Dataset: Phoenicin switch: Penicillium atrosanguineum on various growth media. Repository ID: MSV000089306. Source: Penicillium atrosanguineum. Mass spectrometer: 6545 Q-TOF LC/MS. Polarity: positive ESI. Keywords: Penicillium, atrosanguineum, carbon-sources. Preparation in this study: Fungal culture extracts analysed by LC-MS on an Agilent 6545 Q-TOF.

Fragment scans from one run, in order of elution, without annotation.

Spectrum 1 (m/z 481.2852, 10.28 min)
43.0540(107)
69.0682(49)
121.0985(92)
136.0725(96)
137.0565(64)
201.1218(57)
243.1009(50)
325.2075(85)
355.2225(1000)
356.2277(68)
393.2770(45)
409.1925(41)
419.2795(73)
481.2921(165)

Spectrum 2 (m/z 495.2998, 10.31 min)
69.0682(80)
81.0695(93)
369.2386(1000)
370.2396(189)

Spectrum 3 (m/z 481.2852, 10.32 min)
69.0681(311)
171.1132(150)
201.0876(167)
298.1105(166)
325.2130(79)
325.2380(121)
355.2226(1000)
421.2424(296)
463.2855(183)
481.2886(367)

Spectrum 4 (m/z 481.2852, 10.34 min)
69.0687(296)
355.2229(1000)
413.2385(134)
463.2790(369)
481.2859(288)

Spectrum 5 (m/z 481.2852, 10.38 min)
355.2238(235)
481.2910(1000)

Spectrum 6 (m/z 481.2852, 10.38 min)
325.2101(64)
355.2238(1000)
356.2231(84)

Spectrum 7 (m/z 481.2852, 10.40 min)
354.2484(253)
355.2249(1000)
355.2573(47)
381.2725(177)
393.2769(201)

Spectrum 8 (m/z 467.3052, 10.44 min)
107.0490(74)
166.0629(102)
186.2199(203)
186.8751(20)
421.3127(57)
467.3112(1000)

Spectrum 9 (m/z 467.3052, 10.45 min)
150.0645(994)
186.2215(1000)
186.8758(43)
187.2281(76)
191.1753(129)
377.7985(80)
379.3380(655)
423.3229(298)

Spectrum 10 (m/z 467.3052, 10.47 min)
186.2204(1000)
379.2577(304)
421.2207(310)
450.4680(322)

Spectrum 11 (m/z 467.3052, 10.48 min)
130.1584(195)
186.2191(1000)
239.1737(174)
279.8230(639)
325.1984(121)

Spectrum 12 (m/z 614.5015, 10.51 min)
81.0693(1000)
95.0868(458)
187.2200(812)
289.1431(911)
416.3123(498)
461.1050(396)
513.3549(267)
568.4631(516)

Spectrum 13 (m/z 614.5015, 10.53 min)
60.0430(94)
116.9622(166)
180.0597(51)
186.2237(174)
294.2791(219)
316.2568(33)
334.2690(48)
596.2098(64)
596.4974(53)
614.5104(1000)

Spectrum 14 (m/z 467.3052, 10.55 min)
165.0489(156)
166.0576(174)
186.2205(333)
437.2969(177)
467.3096(1000)

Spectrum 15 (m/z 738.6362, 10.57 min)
97.0995(20)
120.9649(24)
186.2188(32)
379.1833(19)
415.2213(15)
457.3747(322)
738.6445(1000)

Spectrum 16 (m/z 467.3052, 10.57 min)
100.1105(121)
125.0941(154)
186.2189(558)
391.3141(40)
421.0079(43)
467.3101(1000)

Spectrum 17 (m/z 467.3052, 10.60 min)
166.0582(277)
186.2188(1000)
303.1413(85)

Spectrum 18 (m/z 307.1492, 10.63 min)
43.0518(521)
55.0546(176)
91.0527(1000)
118.0408(232)
119.0477(986)
121.0297(278)
131.0490(349)
133.0630(235)
148.0515(212)
150.0304(307)
157.0253(169)
162.0301(266)
163.0390(279)
169.0258(174)
173.0262(662)
175.0391(768)
176.0465(876)
187.0404(902)
190.0280(297)
201.0579(250)
215.0647(473)
289.1447(362)

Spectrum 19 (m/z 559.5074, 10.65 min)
69.0685(103)
101.0721(47)
147.1149(100)
159.1174(77)
183.1143(65)
247.1511(62)
249.1595(26)
339.1919(49)
559.5144(1000)

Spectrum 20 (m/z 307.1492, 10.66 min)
149.0542(52)
175.0380(152)
187.0404(111)
271.1329(101)
289.1431(1000)

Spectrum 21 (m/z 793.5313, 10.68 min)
59.0592(68)
95.0838(32)
103.0949(32)
469.2771(24)
511.2821(109)
512.2897(20)
537.3012(314)
617.5019(105)
618.5151(32)
717.4429(239)
793.5402(1000)

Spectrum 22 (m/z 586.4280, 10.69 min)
474.3116(438)
475.3162(65)
476.2804(85)
530.3708(1000)
586.4352(760)

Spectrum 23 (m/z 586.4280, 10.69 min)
57.0694(133)
199.1469(42)
250.0582(80)
282.1638(52)
306.1217(141)
362.1864(405)
418.2487(616)
474.3131(1000)
530.3777(72)

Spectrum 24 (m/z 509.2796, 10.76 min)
92.9923(48)
177.0531(17)
325.2125(30)
337.2133(18)
355.2237(403)
356.2267(50)
356.2677(22)
357.0183(19)
379.0215(22)
463.2809(347)
464.2820(35)
509.2849(1000)

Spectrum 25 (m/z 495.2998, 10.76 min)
183.0254(68)
269.0875(142)
365.2875(37)
369.2483(11)
449.2981(191)
477.2988(132)
495.3064(1000)

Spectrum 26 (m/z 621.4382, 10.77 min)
83.0482(85)
349.1974(1000)
562.4004(123)
593.1663(103)

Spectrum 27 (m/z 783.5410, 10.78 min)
102.0915(79)
121.1021(39)
187.2246(14)
206.0548(28)
207.9975(138)
263.2347(29)
778.7481(13)
778.9426(8)
781.2271(9)
783.5521(1000)

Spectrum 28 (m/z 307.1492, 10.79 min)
193.0434(106)
201.0529(107)
289.1427(1000)
307.1526(732)

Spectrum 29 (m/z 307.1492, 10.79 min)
175.0373(53)
187.0389(112)
271.1330(135)
289.1428(1000)

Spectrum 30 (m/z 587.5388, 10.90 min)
101.0694(31)
267.1745(38)
360.2908(17)
548.4363(20)
584.1017(12)
584.4021(34)
587.5470(1000)
